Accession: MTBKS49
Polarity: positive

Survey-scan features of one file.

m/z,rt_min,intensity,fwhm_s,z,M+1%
177.061,0.92,1.0e2,12,-,-
939.033,0.92,1.0e2,6,-,-
805.169,0.92,8.5e1,4,-,-
1061.133,0.92,6.9e1,3,-,-
194.087,0.92,5.1e1,5,-,-
1043.186,0.93,2.4e2,4,-,-
833.108,0.93,2.1e2,7,-,-
116.332,0.93,1.7e2,7,-,-
462.006,0.93,1.5e2,8,-,-
116.388,0.93,1.4e2,6,-,-
1044.169,0.93,1.4e2,4,-,-
234.005,0.93,1.3e2,2,-,-
598.154,0.93,1.2e2,7,-,-
1046.154,0.93,1.1e2,6,-,-
1029.156,0.93,1.1e2,6,-,-
410.074,0.93,1.1e2,3,-,-
582.197,0.93,1.1e2,6,-,-
921.029,0.93,8.3e1,8,-,-
191.106,0.93,8.1e1,9,-,-
1048.137,0.93,7.1e1,5,-,-
380.082,0.93,6.9e1,6,-,-
626.188,0.93,6.8e1,3,-,-
1079.102,0.93,6.8e1,5,-,-
1258.126,0.93,6.5e1,3,-,-
1505.222,0.93,5.7e1,4,-,-
518.181,0.93,5.5e1,4,-,-
204.090,0.93,5.2e1,9,-,-
171.079,0.93,4.9e1,7,-,-
913.068,0.94,2.4e2,6,1,38
506.165,0.94,1.8e2,7,-,-
332.136,0.94,1.4e2,7,-,-
460.035,0.94,1.4e2,4,-,-
835.107,0.94,1.2e2,12,-,-
372.116,0.94,1.2e2,7,-,-
499.113,0.94,1.2e2,6,-,-
954.993,0.94,1.2e2,4,1,49
1030.143,0.94,9.3e1,6,-,-
685.158,0.94,9.0e1,4,-,-
348.072,0.94,8.3e1,6,-,-
668.191,0.94,7.5e1,5,-,-
699.179,0.94,7.4e1,5,-,-
361.105,0.94,6.8e1,5,-,-
1067.096,0.94,6.5e1,4,-,-
794.276,0.94,5.5e1,3,-,-
1220.143,0.94,5.1e1,3,-,-
665.176,0.95,2.2e2,6,-,-
1063.101,0.95,1.2e2,6,-,-
1065.104,0.95,1.2e2,5,-,-
966.995,0.95,1.2e2,9,1,50
741.223,0.95,1.1e2,6,-,-
179.050,0.95,1.0e2,3,-,-
972.000,0.95,9.9e1,4,-,-
162.078,0.95,9.0e1,8,-,-
1077.106,0.95,8.9e1,8,-,-
914.294,0.95,8.9e1,5,-,-
307.079,0.95,6.3e1,10,-,-
820.122,0.95,6.3e1,5,-,-
482.111,0.95,5.9e1,8,-,-
1403.056,0.95,5.5e1,6,-,-
1260.125,0.95,5.0e1,3,-,-
233.062,0.95,4.8e1,2,-,-
519.175,0.96,8.4e1,5,-,-
724.294,0.96,7.8e1,5,-,-
276.119,0.96,7.0e1,10,-,-
115.040,0.96,6.8e1,28,-,-
840.105,0.96,6.6e1,4,-,-
439.063,0.96,5.8e1,6,-,-
674.048,0.96,4.6e1,2,-,-
599.134,0.96,1.4e2,6,1,50
234.001,0.96,9.5e1,6,-,-
969.283,0.96,8.8e1,8,-,-
667.159,0.96,6.8e1,5,-,-
534.163,0.96,6.7e1,5,-,-
184.022,0.96,4.6e1,4,-,-
740.262,0.97,1.4e2,8,-,-
722.277,0.97,1.3e2,6,-,-
1082.220,0.97,1.2e2,6,-,-
340.091,0.97,1.1e2,5,-,-
1044.181,0.97,1.0e2,3,-,-
864.160,0.97,8.3e1,4,-,-
1066.235,0.97,7.8e1,4,-,-
875.114,0.97,7.2e1,5,-,-
507.155,0.97,6.1e1,5,-,-
480.000,0.97,5.7e1,3,-,-
187.109,0.97,4.8e1,6,-,-
901.062,0.97,4.7e1,6,-,-
344.086,0.98,2.3e2,6,-,-
795.156,0.98,2.1e2,5,-,-
182.032,0.98,1.7e2,6,-,-
541.125,0.98,1.6e2,6,-,-
818.126,0.98,1.5e2,6,1,74
325.083,0.98,1.5e2,7,-,-
1005.242,0.98,1.2e2,5,1,54
897.084,0.98,1.2e2,7,1,48
462.014,0.98,1.2e2,8,-,-
527.109,0.98,1.1e2,5,-,-
797.154,0.98,8.4e1,6,-,-
864.151,0.98,8.1e1,7,-,-
917.036,0.98,7.7e1,6,-,-
118.034,0.98,7.0e1,5,-,-
628.163,0.98,6.8e1,5,-,-
520.169,0.98,6.4e1,6,-,-
440.058,0.98,6.0e1,3,-,-
968.259,0.98,6.0e1,3,-,-
726.272,0.98,5.8e1,6,-,-
127.042,0.98,5.3e1,19,-,-
542.118,0.98,4.9e1,3,-,-
362.097,0.98,4.6e1,7,-,-
613.169,0.99,2.4e2,8,-,-
132.050,0.99,1.9e2,6,-,-
664.123,0.99,1.7e2,8,-,-
128.055,0.99,1.4e2,6,-,-
1101.186,0.99,1.3e2,5,1,83
1052.195,0.99,1.2e2,3,-,-
276.004,0.99,8.2e1,6,-,-
675.090,0.99,7.2e1,5,-,-
1007.225,0.99,6.0e1,5,-,-
101.042,0.99,5.6e1,4,-,-
178.039,0.99,4.9e1,9,-,-
460.028,1.00,1.5e2,8,1,35
967.269,1.00,1.3e2,6,-,-
1071.317,1.00,9.3e1,8,1,57
1080.083,1.00,8.6e1,6,-,-
853.087,1.00,5.8e1,4,-,-
583.210,1.00,5.5e1,8,-,-
184.024,1.00,5.3e1,6,-,-
463.998,1.00,4.7e1,6,-,-
1078.102,1.01,1.1e2,8,-,-
851.084,1.01,1.0e2,8,-,-
928.029,1.01,8.8e1,6,1,82
1100.190,1.01,8.8e1,6,-,-
824.086,1.01,6.5e1,10,-,-
202.127,1.01,5.3e1,17,-,-
245.100,1.01,5.2e1,7,-,-
931.036,1.02,1.8e2,8,1,43
954.981,1.02,1.6e2,5,-,-
238.040,1.02,6.0e1,12,-,-
919.035,1.02,4.9e1,4,-,-
427.099,1.02,4.7e1,7,-,-
839.106,1.02,1.8e2,6,-,-
840.096,1.02,1.3e2,8,1,52
956.978,1.02,1.2e2,6,1,40
1064.084,1.02,1.2e2,6,1,90
129.022,1.02,1.2e2,13,-,-
1063.084,1.02,1.0e2,4,-,-
683.001,1.02,8.4e1,4,-,-
952.988,1.02,7.2e1,3,-,-
497.982,1.02,6.7e1,4,-,-
652.056,1.02,6.0e1,4,-,-
823.077,1.02,5.0e1,4,-,-
230.991,1.03,9.3e1,9,-,-
973.999,1.03,5.7e1,5,-,-
853.070,1.03,4.6e1,4,-,-
834.104,1.04,2.2e2,12,-,-
686.014,1.04,2.2e2,4,-,-
822.088,1.04,1.2e2,7,1,38
674.037,1.04,9.1e1,9,-,-
706.050,1.04,7.2e1,5,-,-
688.012,1.05,1.5e2,7,1,45
589.076,1.05,8.5e1,6,-,-
150.060,1.05,7.1e1,6,-,-
289.981,1.05,6.7e1,8,-,-
393.993,1.05,6.4e1,4,-,-
139.005,1.05,6.3e1,10,-,-
479.972,1.05,6.1e1,3,-,-
595.074,1.05,5.4e1,5,-,-
179.052,1.05,5.4e1,5,-,-
704.043,1.06,1.1e2,4,-,-
702.033,1.06,1.1e2,3,-,-
672.021,1.06,7.8e1,5,-,-
732.053,1.06,7.5e1,8,-,-
399.146,1.06,5.0e1,7,-,-
820.089,1.06,4.7e1,5,-,-
440.991,1.07,1.1e2,5,-,-
429.021,1.07,9.4e1,5,-,-
473.010,1.07,9.0e1,3,-,-
497.976,1.07,5.6e1,12,-,-
630.007,1.07,5.0e1,4,-,-
414.020,1.07,4.9e1,10,-,-
431.014,1.07,4.6e1,9,-,-
495.976,1.07,1.9e2,14,-,-
491.980,1.07,1.5e2,13,-,-
429.015,1.07,1.2e2,6,-,-
304.152,1.07,1.1e2,16,-,-
335.976,1.07,5.3e1,5,-,-
452.994,1.08,8.5e1,5,-,-
720.029,1.08,8.3e1,5,-,-
605.087,1.08,6.2e1,5,-,-
411.011,1.09,5.7e1,11,-,-
497.005,1.10,1.0e2,7,-,-
702.023,1.10,9.5e1,3,-,-
453.001,1.10,8.4e1,7,-,-
701.021,1.10,6.1e1,5,-,-
700.029,1.11,1.3e2,14,-,-
628.000,1.11,8.2e1,4,-,-
469.013,1.11,5.0e1,4,-,-
704.045,1.12,1.2e2,6,-,-
456.998,1.12,1.1e2,15,1,40
340.083,1.12,5.2e1,6,-,-
628.008,1.13,8.6e1,7,-,-
